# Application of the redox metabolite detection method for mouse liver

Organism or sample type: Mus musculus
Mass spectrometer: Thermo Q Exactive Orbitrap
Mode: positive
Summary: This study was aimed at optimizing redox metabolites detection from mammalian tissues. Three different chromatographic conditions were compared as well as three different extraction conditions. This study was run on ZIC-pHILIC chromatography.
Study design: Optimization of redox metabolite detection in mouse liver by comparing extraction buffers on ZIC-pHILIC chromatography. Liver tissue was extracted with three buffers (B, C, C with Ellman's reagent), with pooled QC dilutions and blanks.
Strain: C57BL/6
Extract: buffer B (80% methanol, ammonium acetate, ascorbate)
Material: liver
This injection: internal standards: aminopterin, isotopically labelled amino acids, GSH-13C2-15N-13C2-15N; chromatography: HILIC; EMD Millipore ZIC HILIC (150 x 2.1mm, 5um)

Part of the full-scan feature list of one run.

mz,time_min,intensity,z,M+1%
118.094,12.57,3.1e4,-,-
170.118,12.57,2.7e4,-,-
138.055,12.57,2.6e4,-,-
203.223,12.57,2.6e4,-,-
185.117,12.57,2.4e4,-,-
153.091,12.61,3.1e4,-,-
457.158,12.61,2.5e4,-,-
169.086,12.61,2.3e4,-,-
189.149,12.61,2.3e4,-,-
580.322,12.64,2.1e4,-,-
415.042,12.68,4.6e4,-,-
113.107,12.68,4.5e4,-,-
164.128,12.68,4.0e4,-,-
340.268,12.68,3.5e4,-,-
169.122,12.68,3.4e4,-,-
758.220,12.68,2.9e4,-,-
304.300,12.68,2.7e4,-,-
444.332,12.68,2.6e4,-,-
277.180,12.68,2.5e4,-,-
437.345,12.68,2.5e4,-,-
172.141,12.68,2.0e4,-,-
226.180,12.72,5.5e4,-,-
190.050,12.72,3.6e4,-,-
521.381,12.72,3.6e4,-,-
256.263,12.72,3.3e4,-,-
183.102,12.72,3.1e4,-,-
244.933,12.72,2.9e4,-,-
173.154,12.72,2.7e4,-,-
171.959,12.72,2.6e4,-,-
304.937,12.72,2.5e4,-,-
173.165,12.75,3.8e4,-,-
250.188,12.75,3.7e4,-,-
117.102,12.75,3.3e4,-,-
218.896,12.75,3.1e4,-,-
535.265,12.75,2.8e4,-,-
198.113,12.75,2.5e4,-,-
460.269,12.75,2.4e4,-,-
278.269,12.75,2.0e4,-,-
140.959,12.75,2.0e4,-,-
208.133,12.75,1.9e4,-,-
141.051,12.79,6.9e4,-,-
177.086,12.79,4.4e4,-,-
74.060,12.79,3.7e4,-,-
204.123,12.79,3.7e4,-,-
109.101,12.79,3.6e4,-,-
129.139,12.79,3.2e4,-,-
327.253,12.79,2.9e4,-,-
217.107,12.79,2.7e4,-,-
425.287,12.79,2.6e4,-,-
106.086,12.79,2.4e4,-,-
87.044,12.79,2.4e4,-,-
192.160,12.79,2.3e4,-,-
464.144,12.79,2.1e4,-,-
708.487,12.79,2.0e4,-,-
195.178,12.83,1.7e5,-,-
236.113,12.83,3.8e4,-,-
100.024,12.83,3.2e4,-,-
198.906,12.83,3.1e4,-,-
265.180,12.83,2.9e4,-,-
138.091,12.83,2.8e4,-,-
125.037,12.83,2.7e4,-,-
176.136,12.83,2.4e4,-,-
116.002,12.83,2.2e4,-,-
177.061,12.86,6.4e4,-,-
374.063,12.86,3.3e4,-,-
197.017,12.86,2.8e4,-,-
759.220,12.86,2.5e4,-,-
177.091,12.86,2.4e4,-,-
445.120,12.86,2.1e4,-,-
132.102,12.90,5.6e4,-,-
611.184,12.90,3.5e4,-,-
280.105,12.90,3.1e4,-,-
317.001,12.90,3.1e4,-,-
203.007,12.90,3.0e4,-,-
237.170,12.90,2.9e4,-,-
220.920,12.90,2.4e4,-,-
178.123,12.90,2.3e4,-,-
274.944,12.90,2.2e4,-,-
274.994,12.94,2.7e4,-,-
148.025,12.94,2.5e4,-,-
211.169,12.94,2.2e4,-,-
177.158,12.97,1.4e5,-,-
140.108,12.97,5.0e4,-,-
155.079,12.97,4.5e4,-,-
122.085,12.97,4.1e4,-,-
444.332,12.97,3.3e4,-,-
238.180,12.97,3.0e4,-,-
122.060,12.97,2.8e4,-,-
173.154,12.97,2.7e4,-,-
217.054,12.97,2.6e4,-,-
305.268,12.97,2.3e4,-,-
280.162,12.97,2.2e4,-,-
685.203,12.97,1.9e4,-,-
177.141,13.01,1.9e5,-,-
98.984,13.01,4.9e4,-,-
177.086,13.01,4.4e4,-,-
113.107,13.01,4.1e4,-,-
218.896,13.01,3.1e4,-,-
253.180,13.01,3.1e4,-,-
350.326,13.01,3.0e4,-,-
70.065,13.01,3.0e4,-,-
124.041,13.01,2.8e4,-,-
127.112,13.01,2.5e4,-,-
184.181,13.01,2.4e4,-,-
139.075,13.01,2.4e4,-,-
233.968,13.01,2.1e4,-,-
221.017,13.01,2.1e4,-,-
193.159,13.01,2.0e4,-,-
187.133,13.01,1.9e4,-,-
260.912,13.04,3.0e4,-,-
212.986,13.04,2.8e4,-,-
535.265,13.04,2.6e4,-,-
394.352,13.04,2.6e4,-,-
166.086,13.04,2.4e4,-,-
138.091,13.08,3.3e4,-,-
145.170,13.12,3.8e4,-,-
322.295,13.12,3.4e4,-,-
526.431,13.12,3.3e4,-,-
428.036,13.12,2.9e4,-,-
185.154,13.12,2.6e4,-,-
621.441,13.12,2.5e4,-,-
171.959,13.12,2.2e4,-,-
437.345,13.12,2.2e4,-,-
236.113,13.15,3.1e4,-,-
273.960,13.15,2.5e4,-,-
176.136,13.15,2.2e4,-,-
197.154,13.15,2.0e4,-,-
164.128,13.15,2.0e4,-,-
204.123,13.19,3.7e4,-,-
415.211,13.19,3.6e4,-,-
664.462,13.19,3.6e4,-,-
220.133,13.19,3.1e4,-,-
166.107,13.19,3.1e4,-,-
157.134,13.19,2.4e4,-,-
124.059,13.19,2.4e4,-,-
168.138,13.19,2.4e4,-,-
274.910,13.23,5.7e4,-,-
244.191,13.23,4.0e4,-,-
109.101,13.23,3.0e4,-,-
186.185,13.23,3.0e4,-,-
135.081,13.23,2.7e4,-,-
369.249,13.23,2.4e4,-,-
445.120,13.23,2.1e4,-,-
468.389,13.23,2.0e4,-,-
129.139,13.26,3.1e4,-,-
309.227,13.26,2.8e4,-,-
357.283,13.26,2.7e4,-,-
332.005,13.26,2.7e4,-,-
448.290,13.26,2.5e4,-,-
177.141,13.30,1.6e5,-,-
162.929,13.30,1.2e5,-,-
101.060,13.30,3.9e4,-,-
220.919,13.30,3.4e4,-,-
203.053,13.30,3.2e4,-,-
125.038,13.30,3.1e4,-,-
117.102,13.30,3.1e4,-,-
211.169,13.30,3.0e4,-,-
148.025,13.30,2.8e4,-,-
327.253,13.30,2.7e4,-,-
127.075,13.30,2.7e4,-,-
128.071,13.30,2.3e4,-,-
116.002,13.30,2.1e4,-,-
139.075,13.30,2.0e4,-,-
278.269,13.30,2.0e4,-,-
96.957,13.34,1.0e5,-,-
357.249,13.34,9.3e4,-,-
144.102,13.34,7.8e4,-,-
189.135,13.34,6.1e4,-,-
221.111,13.34,4.9e4,-,-
415.042,13.34,3.9e4,-,-
240.142,13.34,3.3e4,-,-
176.136,13.34,3.3e4,-,-
464.144,13.34,2.9e4,-,-
408.272,13.34,2.4e4,-,-
170.925,13.37,3.0e4,-,-
141.066,13.37,2.2e4,-,-
203.223,13.37,2.1e4,-,-
121.040,13.41,4.7e4,-,-
521.381,13.41,3.5e4,-,-
179.128,13.41,3.3e4,-,-
417.040,13.41,3.3e4,-,-
350.326,13.41,2.7e4,-,-
179.064,13.41,2.5e4,-,-
170.118,13.41,2.2e4,-,-
177.141,13.45,1.6e5,-,-
327.078,13.45,3.6e4,-,-
312.167,13.45,3.1e4,-,-
265.180,13.45,3.0e4,-,-
225.196,13.45,2.8e4,-,-
171.959,13.45,2.7e4,-,-
178.123,13.45,2.6e4,-,-
570.457,13.45,2.5e4,-,-
252.123,13.45,2.4e4,-,-
226.097,13.45,2.3e4,-,-
239.128,13.45,2.3e4,-,-
211.952,13.48,3.5e4,-,-
195.974,13.48,3.4e4,-,-
476.394,13.48,3.1e4,-,-
257.967,13.48,2.9e4,-,-
260.912,13.48,2.7e4,-,-
197.154,13.48,2.1e4,-,-
266.914,13.48,1.9e4,-,-
261.121,13.52,2.9e4,-,-
211.169,13.52,2.6e4,-,-
372.065,13.52,2.5e4,-,-
394.352,13.52,2.3e4,-,-
142.086,13.52,2.3e4,-,-
358.980,13.56,2.9e4,-,-
116.002,13.56,2.9e4,-,-
87.044,13.56,1.9e4,-,-
139.018,13.59,1.9e5,-,-
177.141,13.59,1.8e5,-,-
177.161,13.59,6.3e4,-,-
169.134,13.59,3.6e4,-,-
280.105,13.59,3.3e4,-,-
173.154,13.59,2.7e4,-,-
104.107,13.59,2.7e4,-,-
362.210,13.59,2.4e4,-,-
176.136,13.59,2.3e4,-,-
179.128,13.59,2.1e4,-,-
188.129,13.59,2.0e4,-,-
611.183,13.63,3.6e4,-,-
72.081,13.63,2.9e4,-,-
203.053,13.63,2.8e4,-,-
409.183,13.63,2.8e4,-,-
266.914,13.63,2.2e4,-,-
226.904,13.63,1.9e4,-,-
145.170,13.67,3.9e4,-,-
173.165,13.67,3.3e4,-,-
120.044,13.67,3.1e4,-,-
375.937,13.67,2.8e4,-,-
327.253,13.67,2.4e4,-,-
380.337,13.67,2.1e4,-,-
120.972,13.70,4.6e4,-,-
177.086,13.70,4.0e4,-,-
214.180,13.70,3.5e4,-,-
178.123,13.70,3.4e4,-,-
325.160,13.70,2.9e4,-,-
257.967,13.70,2.8e4,-,-
166.098,13.70,2.7e4,-,-
153.127,13.70,2.5e4,-,-
140.959,13.70,2.1e4,-,-
157.170,13.74,8.1e4,-,-
218.895,13.74,3.7e4,-,-
302.868,13.74,3.0e4,-,-
129.139,13.74,2.9e4,-,-
225.196,13.74,2.7e4,-,-
237.170,13.74,2.7e4,-,-
124.041,13.74,2.4e4,-,-
202.069,13.77,4.3e4,-,-
374.062,13.77,3.1e4,-,-
448.290,13.77,3.0e4,-,-
332.999,13.77,2.9e4,-,-
187.133,13.77,2.9e4,-,-
261.121,13.77,2.8e4,-,-
157.134,13.77,2.7e4,-,-
457.158,13.77,2.6e4,-,-
180.159,13.77,2.5e4,-,-
280.983,13.77,2.2e4,-,-
177.141,13.81,1.5e5,-,-
155.118,13.81,3.4e4,-,-
332.005,13.81,2.6e4,-,-
220.925,13.85,3.5e4,-,-
198.906,13.85,2.1e4,-,-
437.346,13.85,1.9e4,-,-
136.950,13.88,1.5e5,-,-
139.018,13.88,1.4e5,-,-
118.094,13.88,4.2e4,-,-
348.070,13.88,2.6e4,-,-
118.068,13.88,2.4e4,-,-
171.959,13.88,2.0e4,-,-
714.726,13.92,7.5e4,-,-
98.984,13.92,4.7e4,-,-
166.107,13.92,2.8e4,-,-
312.167,13.92,2.0e4,-,-
758.219,13.96,3.0e4,-,-
142.086,13.96,2.9e4,-,-
178.131,13.96,2.5e4,-,-
204.087,13.99,3.1e4,-,-
535.265,13.99,2.9e4,-,-
277.179,13.99,2.3e4,-,-
372.065,13.99,2.2e4,-,-
221.074,13.99,2.2e4,-,-
550.217,13.99,2.0e4,-,-
160.076,14.02,1.3e5,-,-
714.475,14.02,4.7e4,3,155
714.976,14.02,4.2e4,-,-
557.246,14.02,3.4e4,-,-
409.183,14.02,3.4e4,-,-
251.047,14.02,2.8e4,-,-
170.118,14.02,2.2e4,-,-
225.196,14.04,3.3e4,-,-
332.005,14.04,3.3e4,-,-
249.067,14.04,3.2e4,-,-
280.162,14.04,2.9e4,-,-
125.038,14.04,2.8e4,-,-
226.097,14.04,2.8e4,-,-
90.055,14.04,2.5e4,-,-
220.177,14.04,2.4e4,-,-
192.159,14.04,2.3e4,-,-
112.076,14.04,2.1e4,-,-
394.352,14.04,2.0e4,-,-
266.078,14.07,5.9e4,-,-
84.081,14.07,5.6e4,-,-
172.097,14.07,2.7e4,-,-
222.113,14.07,2.4e4,-,-
177.103,14.07,2.1e4,-,-
183.138,14.07,2.1e4,-,-
169.095,14.09,1.3e5,-,-
231.069,14.09,9.7e4,-,-
129.102,14.09,6.6e4,-,-
225.052,14.09,5.1e4,-,-
267.113,14.09,5.0e4,-,-
331.016,14.09,4.4e4,-,-
177.213,14.09,3.5e4,-,-
99.080,14.09,3.0e4,-,-
291.024,14.09,2.6e4,-,-
350.326,14.09,2.5e4,-,-
380.336,14.09,2.4e4,-,-
155.127,14.12,1.4e5,-,-
226.086,14.12,6.5e4,-,-
526.431,14.12,3.4e4,-,-
358.201,14.12,3.4e4,-,-
191.103,14.12,3.1e4,-,-
265.044,14.12,3.0e4,-,-
247.178,14.12,2.7e4,-,-
305.268,14.12,2.3e4,-,-
251.070,14.12,2.0e4,-,-
714.557,14.14,8.1e4,-,-
137.103,14.14,6.7e4,-,-
98.984,14.14,4.6e4,-,-
779.791,14.14,3.6e4,-,-
148.025,14.14,2.8e4,-,-
109.101,14.14,2.7e4,-,-
125.107,14.14,2.6e4,-,-
127.112,14.14,2.2e4,-,-
88.112,14.14,2.1e4,-,-
116.016,14.14,1.9e4,-,-
705.222,14.17,5.1e4,-,-
755.661,14.17,5.0e4,-,-
177.086,14.17,4.1e4,-,-
297.041,14.17,3.9e4,-,-
124.059,14.17,2.8e4,-,-
252.123,14.17,2.5e4,-,-
211.952,14.17,2.4e4,-,-
195.138,14.17,2.1e4,-,-
116.107,14.17,2.1e4,-,-
108.044,14.17,2.1e4,-,-
521.381,14.17,2.0e4,-,-
322.295,14.19,3.4e4,-,-
705.055,14.19,3.3e4,-,-
445.119,14.19,2.7e4,-,-
116.002,14.19,2.4e4,-,-
337.033,14.19,2.3e4,-,-
239.128,14.19,2.2e4,-,-
177.141,14.22,1.5e5,-,-
177.142,14.22,1.5e5,-,-
793.546,14.22,5.1e4,-,-
209.075,14.22,3.9e4,-,-
139.075,14.22,3.2e4,-,-
188.129,14.22,2.8e4,-,-
187.133,14.22,2.2e4,-,-
933.405,14.27,3.7e4,-,-
177.156,14.30,1.4e5,-,-
664.462,14.30,3.1e4,-,-
178.131,14.30,2.8e4,-,-
100.024,14.30,2.7e4,-,-
84.044,14.30,2.2e4,-,-
126.091,14.30,2.2e4,-,-
139.018,14.32,1.6e5,-,-
122.006,14.32,4.8e4,-,-
117.102,14.32,3.6e4,-,-
244.933,14.32,3.4e4,-,-
268.104,14.32,3.3e4,-,-
424.363,14.32,3.0e4,-,-
238.180,14.32,2.9e4,-,-
178.123,14.32,2.6e4,-,-
164.136,14.32,2.6e4,-,-
488.300,14.32,2.5e4,-,-
230.140,14.32,2.3e4,-,-
144.102,14.32,2.2e4,-,-
124.041,14.32,2.1e4,-,-
312.167,14.32,1.9e4,-,-
106.086,14.35,2.7e4,-,-
72.081,14.35,2.7e4,-,-
465.376,14.35,2.6e4,-,-
234.149,14.35,2.0e4,-,-
75.093,14.37,3.1e4,-,-
176.136,14.37,2.4e4,-,-
193.159,14.37,2.2e4,-,-
793.594,14.40,7.7e4,-,-
933.460,14.40,7.1e4,-,-
933.346,14.40,6.9e4,-,-
255.097,14.40,3.9e4,-,-
482.405,14.40,3.2e4,-,-
166.097,14.40,2.4e4,-,-
166.086,14.40,2.3e4,-,-
309.227,14.40,2.2e4,-,-
933.636,14.42,4.2e4,-,-
835.258,14.42,4.2e4,-,-
